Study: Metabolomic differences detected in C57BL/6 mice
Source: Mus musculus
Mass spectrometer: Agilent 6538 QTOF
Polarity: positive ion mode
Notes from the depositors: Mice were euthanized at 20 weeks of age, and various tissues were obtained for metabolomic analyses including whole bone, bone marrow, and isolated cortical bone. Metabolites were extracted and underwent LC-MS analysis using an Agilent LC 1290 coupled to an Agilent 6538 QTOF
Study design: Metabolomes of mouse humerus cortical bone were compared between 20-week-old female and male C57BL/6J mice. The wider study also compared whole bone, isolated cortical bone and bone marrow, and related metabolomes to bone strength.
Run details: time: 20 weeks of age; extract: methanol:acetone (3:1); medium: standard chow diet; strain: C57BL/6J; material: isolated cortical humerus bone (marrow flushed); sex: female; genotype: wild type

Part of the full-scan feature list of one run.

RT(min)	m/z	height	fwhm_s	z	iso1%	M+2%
5.75	314.274	1.8e3	10	-	-	-
5.75	393.081	1.6e3	7	-	-	-
5.75	281.839	1.5e3	22	-	-	-
5.75	599.497	1.5e3	20	-	-	-
5.77	931.514	5.7e3	18	1	59	-
5.77	887.550	5.5e3	20	1	58	-
5.77	256.818	3.7e3	49	-	-	-
5.77	271.978	1.6e3	12	-	-	-
5.77	256.261	1.4e3	18	-	-	-
5.77	611.254	1.4e3	10	-	-	-
5.79	164.925	4.5e3	64	-	-	-
5.79	933.529	3.6e3	25	1	40	-
5.79	452.269	2.6e3	11	-	-	-
5.79	935.543	1.5e3	20	1	64	-
5.79	138.904	1.4e3	19	-	-	-
5.79	357.241	1.3e3	8	-	-	-
5.79	937.563	1.3e3	11	-	-	-
5.82	506.306	3.4e3	7	-	-	-
5.82	907.522	2.2e3	20	-	-	-
5.82	288.032	1.8e3	23	-	-	-
5.82	495.766	1.6e3	7	-	-	-
5.84	491.786	6.0e3	8	2	63	-
5.84	502.751	5.5e3	8	-	-	-
5.84	965.538	5.0e3	8	1	49	-
5.84	493.105	4.7e3	16	-	-	-
5.84	450.149	2.6e3	10	-	-	-
5.84	216.059	2.1e3	12	-	-	-
5.84	597.226	2.0e3	27	-	-	-
5.84	509.080	1.8e3	25	-	-	-
5.84	981.513	1.8e3	7	1	71	-
5.84	955.506	1.8e3	22	-	-	-
5.84	610.326	1.6e3	11	-	-	-
5.84	601.508	1.4e3	16	-	-	-
5.84	916.509	1.4e3	11	-	-	-
5.84	512.097	1.4e3	14	-	-	-
5.86	885.536	3.5e3	20	1	53	-
5.86	490.321	3.4e3	11	-	-	-
5.86	505.805	2.8e3	8	-	-	-
5.86	310.016	2.5e3	23	-	-	-
5.86	254.821	1.9e3	12	-	-	-
5.86	859.515	1.7e3	22	-	-	-
5.86	604.532	1.5e3	15	-	-	-
5.86	889.558	1.4e3	19	-	-	-
5.86	991.478	1.4e3	14	-	-	-
5.86	161.101	1.4e3	11	-	-	-
5.86	283.833	1.3e3	38	-	-	-
5.88	553.079	5.1e3	16	1	34	34
5.88	395.097	4.7e3	16	1	22	-
5.88	611.039	3.0e3	16	-	-	-
5.88	900.534	2.7e3	10	1	84	44
5.88	923.291	2.3e3	11	1	35	-
5.88	507.081	2.0e3	15	-	-	-
5.88	196.860	1.7e3	48	-	-	-
5.88	613.035	1.6e3	18	-	-	-
5.88	565.035	1.5e3	10	-	-	-
5.91	489.113	6.6e3	19	-	-	-
5.91	462.286	3.7e3	12	1	44	-
5.91	580.097	2.5e3	16	-	-	-
5.91	569.052	2.0e3	18	-	-	-
5.91	638.059	1.6e3	10	-	-	-
5.91	574.240	1.4e3	16	-	-	-
5.91	901.310	1.3e3	8	-	-	-
5.93	854.558	7.8e3	10	1	55	-
5.93	511.098	5.3e3	14	-	-	-
5.95	460.262	3.2e3	12	-	-	-
5.95	142.945	1.6e3	25	-	-	-
5.95	198.855	1.4e3	26	-	-	-
5.95	882.584	1.3e3	7	-	-	-
5.98	852.539	5.0e3	10	1	56	-
5.98	548.101	3.6e3	16	-	-	-
5.98	550.098	2.0e3	12	-	-	-
5.98	589.305	2.0e3	5	-	-	-
5.98	876.671	1.9e3	8	-	-	-
5.98	975.503	1.4e3	11	-	-	-
6.00	888.506	4.0e3	11	-	-	-
6.00	369.265	4.0e3	7	2	53	-
6.00	737.529	3.6e3	7	-	-	-
6.00	767.571	3.3e3	8	-	-	-
6.00	914.527	3.1e3	8	1	79	64
6.00	913.517	2.8e3	10	-	-	-
6.00	902.484	2.2e3	7	-	-	-
6.00	950.488	2.1e3	8	-	-	-
6.00	862.615	1.9e3	14	-	-	-
6.00	904.481	1.9e3	7	-	-	-
6.00	956.508	1.8e3	19	1	80	-
6.00	387.188	1.7e3	12	-	-	-
6.00	141.134	1.7e3	15	-	-	-
6.00	289.155	1.6e3	18	-	-	-
6.00	928.477	1.4e3	7	-	-	-
6.02	886.503	5.1e3	8	-	-	-
6.02	890.528	5.0e3	11	1	53	57
6.02	361.163	4.6e3	5	-	-	-
6.02	848.547	4.6e3	15	1	57	-
6.02	844.518	4.5e3	15	1	64	-
6.02	839.621	4.2e3	7	-	-	-
6.02	944.468	2.9e3	11	1	49	58
6.02	948.486	2.6e3	8	-	-	-
6.02	947.486	2.3e3	26	-	-	-
6.02	433.758	2.0e3	7	-	-	-
6.02	917.539	1.9e3	15	-	-	-
6.02	246.529	1.8e3	15	-	-	-
6.02	906.500	1.7e3	10	-	-	-
6.02	971.480	1.7e3	11	-	-	-
6.02	935.523	1.5e3	10	-	-	-
6.02	850.655	1.5e3	8	-	-	-
6.02	930.489	1.5e3	14	-	-	-
6.02	112.046	1.5e3	11	-	-	-
6.02	864.632	1.3e3	5	-	-	-
6.04	889.516	4.2e3	8	-	-	-
6.04	846.536	3.7e3	15	-	-	-
6.04	217.103	3.6e3	20	-	-	-
6.04	852.670	3.5e3	8	1	77	-
6.04	854.688	2.4e3	7	-	-	-
6.04	907.510	2.0e3	11	-	-	-
6.07	513.799	6.1e3	7	2	55	-
6.07	862.500	5.4e3	16	1	47	80
6.07	778.526	5.3e3	12	-	-	-
6.07	524.767	4.2e3	7	-	-	-
6.07	1009.562	3.0e3	7	1	63	-
6.07	527.815	3.0e3	5	-	-	-
6.07	545.255	2.9e3	5	-	-	-
6.07	884.508	2.5e3	7	-	-	-
6.07	844.664	2.1e3	7	-	-	-
6.07	874.566	2.1e3	11	-	-	-
6.07	922.458	1.8e3	8	-	-	-
6.07	912.534	1.8e3	11	-	-	-
6.07	951.503	1.7e3	8	-	-	-
6.07	117.957	1.6e3	19	-	-	-
6.07	866.654	1.5e3	10	1	76	-
6.07	846.675	1.4e3	5	-	-	-
6.09	337.161	7.1e3	10	-	-	-
6.09	421.760	3.8e3	10	-	-	-
6.09	893.546	3.2e3	8	1	56	-
6.09	828.672	3.1e3	7	-	-	-
6.09	924.484	2.9e3	10	1	85	-
6.09	132.075	2.9e3	82	-	-	-
6.09	926.499	2.4e3	15	-	-	-
6.09	923.473	2.1e3	10	-	-	-
6.09	934.515	1.9e3	12	-	-	-
6.11	407.744	6.3e3	8	-	-	-
6.11	339.176	6.1e3	8	-	-	-
6.11	850.537	4.8e3	15	1	61	-
6.11	900.482	3.4e3	11	-	-	-
6.11	870.539	3.0e3	15	1	55	-
6.11	502.323	2.7e3	15	-	-	-
6.11	902.507	2.6e3	12	-	-	-
6.11	881.499	2.4e3	14	-	-	-
6.11	937.521	1.3e3	12	-	-	-
6.13	391.772	7.9e3	10	-	-	-
6.13	390.768	6.0e3	10	-	-	-
6.13	865.512	4.9e3	11	-	-	-
6.13	783.055	4.8e3	10	-	-	-
6.13	839.499	4.7e3	5	-	-	-
6.13	789.032	4.1e3	8	1	76	-
6.13	854.474	3.9e3	7	-	-	-
6.13	898.458	3.0e3	16	-	-	-
6.13	883.500	2.3e3	12	-	-	-
6.13	341.170	2.2e3	10	-	-	-
6.16	776.568	6.9e3	19	-	-	-
6.16	740.545	5.8e3	10	1	42	-
6.16	822.546	5.5e3	10	-	-	-
6.16	769.036	5.3e3	8	-	-	-
6.16	408.749	3.8e3	8	-	-	-
6.16	401.762	3.8e3	8	-	-	-
6.16	899.477	3.4e3	12	-	-	-
6.16	402.766	3.3e3	15	-	-	-
6.16	860.521	2.9e3	15	-	-	-
6.16	855.544	2.6e3	14	-	-	-
6.16	853.474	2.5e3	7	-	-	-
6.16	885.515	2.3e3	8	-	-	-
6.16	1160.325	2.2e3	7	-	-	-
6.16	476.307	1.9e3	12	-	-	-
6.16	490.360	1.9e3	12	-	-	-
6.16	1149.822	1.8e3	5	-	-	-
6.16	861.507	1.7e3	14	-	-	-
6.16	943.473	1.5e3	45	-	-	-
6.16	161.101	1.4e3	14	-	-	-
6.18	313.159	8.0e3	12	-	-	-
6.18	395.741	7.6e3	7	-	-	-
6.18	802.581	7.2e3	7	-	-	-
6.18	354.185	6.6e3	7	-	-	-
6.18	813.544	5.9e3	8	-	-	-
6.18	397.209	4.7e3	10	-	-	-
6.18	770.049	4.7e3	5	1	66	-
6.18	396.744	3.7e3	5	-	-	-
6.18	875.484	3.5e3	7	-	-	-
6.18	858.494	3.3e3	11	1	63	-
6.18	876.500	3.2e3	8	1	59	-
6.18	386.757	3.0e3	8	-	-	-
6.18	311.162	2.7e3	8	-	-	-
6.18	892.513	2.6e3	12	-	-	-
6.18	356.184	2.2e3	11	-	-	-
6.18	716.543	1.7e3	10	-	-	-
6.18	904.541	1.6e3	15	-	-	-
6.18	957.432	1.6e3	10	-	-	-
6.18	1170.313	1.4e3	8	-	-	-
6.20	313.165	7.7e3	7	-	-	-
6.20	399.284	6.2e3	10	2	63	-
6.20	394.745	5.6e3	10	-	-	-
6.20	756.033	4.7e3	5	-	-	-
6.20	462.279	4.0e3	5	-	-	-
6.20	315.156	3.9e3	11	-	-	-
6.20	827.541	3.9e3	7	-	-	-
6.20	387.756	3.7e3	8	-	-	-
6.20	874.461	3.2e3	7	-	-	-
6.20	465.342	2.7e3	10	-	-	-
6.20	450.289	2.7e3	8	-	-	-
6.20	239.234	2.2e3	14	-	-	-
6.20	873.460	2.1e3	7	-	-	-
6.20	1117.334	2.1e3	5	-	-	-
6.20	930.412	1.8e3	7	-	-	-
6.22	371.775	6.9e3	8	-	-	-
6.22	389.751	6.1e3	10	-	-	-
6.22	714.534	5.9e3	7	-	-	-
6.22	372.279	5.8e3	5	-	-	-
6.22	389.250	5.7e3	10	-	-	-
6.22	120.078	4.3e3	99	-	-	-
6.22	460.262	2.5e3	15	-	-	-
6.22	114.951	2.5e3	11	-	-	-
6.22	889.551	1.7e3	12	-	-	-
6.25	256.127	3.4e3	7	-	-	-
6.25	678.493	2.6e3	5	-	-	-
6.27	818.581	7.6e3	15	1	41	-
6.27	116.102	2.9e3	18	-	-	-
6.27	104.954	2.4e3	29	-	-	-
6.27	461.263	1.8e3	7	-	-	-
6.27	524.289	1.6e3	12	-	-	-
6.27	256.818	1.4e3	15	-	-	-
6.29	546.271	7.6e3	14	1	32	-
6.29	535.811	6.5e3	8	-	-	-
6.29	220.064	4.2e3	15	-	-	-
6.29	570.272	3.0e3	35	-	-	-
6.29	881.599	2.3e3	7	-	-	-
6.29	834.581	1.6e3	12	1	71	-
6.29	1053.593	1.4e3	5	-	-	-
6.32	546.279	5.8e3	11	2	70	-
6.32	159.073	5.0e3	40	-	-	-
6.32	812.533	4.4e3	14	1	61	-
6.32	438.289	2.4e3	11	-	-	-
6.32	777.576	2.3e3	11	-	-	-
6.32	254.144	1.4e3	20	-	-	-
6.34	427.788	6.1e3	7	1	41	-
6.34	113.068	5.8e3	29	-	-	-
6.34	875.558	4.1e3	10	1	60	50
6.34	548.288	3.9e3	22	1	34	-
6.34	198.125	2.6e3	11	-	-	-
6.34	176.141	1.7e3	14	-	-	-
6.34	832.571	1.6e3	12	-	-	-
6.34	341.299	1.4e3	18	-	-	-
6.34	498.278	1.3e3	18	-	-	-
6.36	420.297	5.4e3	8	-	-	-
6.36	164.925	3.2e3	18	-	-	-
6.36	839.591	3.1e3	7	-	-	-
6.36	157.166	1.3e3	8	-	-	-
6.36	852.553	1.3e3	11	-	-	-
6.38	139.100	5.6e3	27	-	-	-
6.38	113.939	4.3e3	23	-	-	-
6.38	141.134	1.7e3	15	-	-	-
6.41	141.933	2.7e3	45	-	-	-
6.41	457.275	1.6e3	10	-	-	-
6.41	133.072	1.5e3	10	-	-	-
6.43	117.987	3.1e3	29	-	-	-
6.43	453.157	1.5e3	10	-	-	-
6.43	216.918	1.3e3	14	-	-	-
6.43	752.547	1.3e3	10	-	-	-
6.45	217.103	6.0e3	49	-	-	-
6.45	174.952	1.6e3	16	-	-	-
6.45	142.945	1.3e3	14	-	-	-
6.47	120.907	6.9e3	60	-	-	-
6.47	107.965	5.4e3	37	-	-	-
6.47	113.935	5.3e3	27	-	-	-
6.47	116.970	2.0e3	26	-	-	-
6.47	571.843	1.9e3	10	-	-	-
6.47	443.261	1.7e3	10	-	-	-
6.47	109.081	1.3e3	10	-	-	-
6.50	568.289	6.0e3	7	2	38	-
6.50	589.280	1.3e3	5	-	-	-
6.52	557.825	6.2e3	10	2	65	-
6.52	137.962	6.1e3	212	-	-	-
6.52	790.674	3.0e3	12	-	-	-
6.52	116.102	2.7e3	15	-	-	-
6.52	210.013	2.3e3	18	-	-	-
6.52	145.007	1.6e3	7	-	-	-
6.52	129.929	1.5e3	20	-	-	-
6.52	286.011	1.4e3	7	-	-	-
6.54	439.841	5.8e3	11	2	57	-
6.54	410.325	2.5e3	8	-	-	-
6.54	829.703	2.1e3	8	-	-	-
6.54	623.308	1.8e3	14	-	-	-
6.57	905.574	4.3e3	8	-	-	-
6.57	456.822	3.3e3	8	2	69	-
6.57	907.575	3.1e3	8	1	70	56
6.57	920.629	3.0e3	10	1	51	-
6.57	612.596	2.7e3	7	-	-	-
6.57	149.021	2.6e3	22	-	-	-
6.57	151.126	2.1e3	16	-	-	-
6.57	844.648	2.0e3	16	-	-	-
6.57	215.119	2.0e3	40	-	-	-
6.57	859.647	1.8e3	8	-	-	-
6.57	963.523	1.8e3	4	-	-	-
6.57	447.842	1.6e3	5	-	-	-
6.57	884.615	1.3e3	8	-	-	-
6.59	399.847	7.3e3	8	-	-	-
6.59	799.657	7.1e3	7	1	47	-
6.59	849.616	6.7e3	7	1	62	-
6.59	397.326	6.7e3	7	-	-	-
6.59	851.629	6.4e3	8	1	70	-
6.59	865.638	5.6e3	7	1	49	56
6.59	853.640	4.5e3	8	1	52	56
6.59	409.318	4.5e3	8	2	53	-
6.59	903.564	4.3e3	7	1	64	-
6.59	893.610	4.1e3	10	1	65	-
6.59	841.130	3.9e3	7	1	79	-
6.59	715.566	3.7e3	8	-	-	-
6.59	825.162	3.7e3	7	2	150	-
6.59	881.642	3.5e3	10	1	60	-
6.59	891.601	3.3e3	7	1	65	-
6.59	842.636	3.3e3	8	2	76	-
6.59	423.290	3.2e3	7	-	-	-
6.59	895.620	3.1e3	10	1	59	-
6.59	687.537	3.0e3	7	-	-	-
6.59	879.633	2.9e3	8	-	-	-
6.59	869.601	2.9e3	7	1	60	-
6.59	871.617	2.7e3	7	1	65	77
6.59	918.613	2.6e3	7	1	76	-
6.59	126.089	2.6e3	26	-	-	-
6.59	840.125	2.5e3	5	-	-	-
6.59	821.639	2.5e3	5	-	-	-
6.59	913.598	2.4e3	12	1	63	91
6.59	673.520	2.4e3	7	-	-	-
6.59	427.817	2.2e3	10	-	-	-
6.59	953.577	2.2e3	10	1	73	-
6.59	966.534	2.1e3	5	1	62	-
6.59	930.576	1.9e3	7	1	89	-
6.59	356.289	1.9e3	7	-	-	-
6.59	111.113	1.9e3	8	-	-	-
6.59	885.610	1.9e3	10	-	-	-
6.59	480.247	1.9e3	7	-	-	-
6.59	935.579	1.7e3	5	-	-	-
6.59	951.570	1.6e3	5	-	-	-
6.59	481.757	1.6e3	7	-	-	-
6.59	978.586	1.5e3	5	-	-	-
6.59	898.635	1.4e3	8	-	-	-
6.59	158.959	1.4e3	10	-	-	-
6.59	875.629	1.4e3	8	-	-	-
6.61	425.827	8.0e3	8	-	-	-
6.61	405.318	7.5e3	10	2	59	-
6.61	783.629	7.1e3	10	-	-	-
6.61	147.087	6.7e3	278	-	-	-
6.61	773.643	4.3e3	7	-	-	-
6.61	467.355	4.2e3	8	-	-	-
6.61	353.295	4.1e3	5	-	-	-
6.61	807.623	4.1e3	8	-	-	-
6.61	863.622	3.5e3	7	-	-	-
6.61	442.808	3.0e3	10	2	84	-
6.61	104.951	2.7e3	18	-	-	-
6.61	404.310	1.9e3	5	2	74	-
6.61	912.592	1.9e3	7	-	-	-
6.63	707.588	8.0e3	5	-	-	-
6.63	421.289	6.2e3	7	-	-	-
6.63	411.813	3.2e3	7	-	-	-
6.63	441.806	2.5e3	11	2	79	-
6.63	421.796	2.4e3	10	-	-	-
6.63	428.796	2.1e3	8	-	-	-
6.63	805.608	2.0e3	5	-	-	-
6.63	847.632	1.4e3	7	-	-	-
6.66	728.565	8.2e3	10	-	-	-
6.66	729.579	7.8e3	10	-	-	-
6.66	397.798	7.5e3	5	-	-	-
6.66	139.984	2.7e3	83	-	-	-
6.66	395.263	2.5e3	8	-	-	-
6.66	391.298	2.4e3	10	-	-	-
6.66	430.302	2.3e3	10	-	-	-
6.68	377.288	7.4e3	5	2	63	-
6.68	357.800	7.4e3	8	-	-	-
6.68	453.838	6.3e3	7	-	-	-
6.68	622.396	3.9e3	8	1	49	-
6.68	906.670	3.4e3	7	-	-	-
6.68	465.342	2.9e3	15	-	-	-
6.68	413.806	2.9e3	8	-	-	-
6.68	928.650	2.9e3	5	-	-	-
6.68	751.564	2.1e3	7	-	-	-
6.68	644.382	1.9e3	8	-	-	-
6.68	716.562	1.7e3	5	-	-	-
6.68	160.943	1.4e3	8	-	-	-
6.70	366.137	8.0e3	10	-	-	-
6.70	401.762	7.7e3	5	-	-	-
6.70	731.027	7.6e3	4	-	-	-
6.70	717.577	7.2e3	10	1	71	-
6.70	265.269	6.7e3	10	-	-	-
6.70	447.327	5.7e3	8	-	-	-
6.70	783.503	5.7e3	5	-	-	-
6.70	803.487	5.0e3	7	-	-	-
6.70	278.074	4.4e3	22	-	-	-
6.70	372.762	3.7e3	12	-	-	-
6.70	739.561	3.3e3	7	-	-	-
6.70	797.456	3.2e3	5	-	-	-
6.70	807.495	2.9e3	5	-	-	-
6.70	104.954	2.6e3	16	-	-	-
6.70	402.759	2.5e3	8	-	-	-
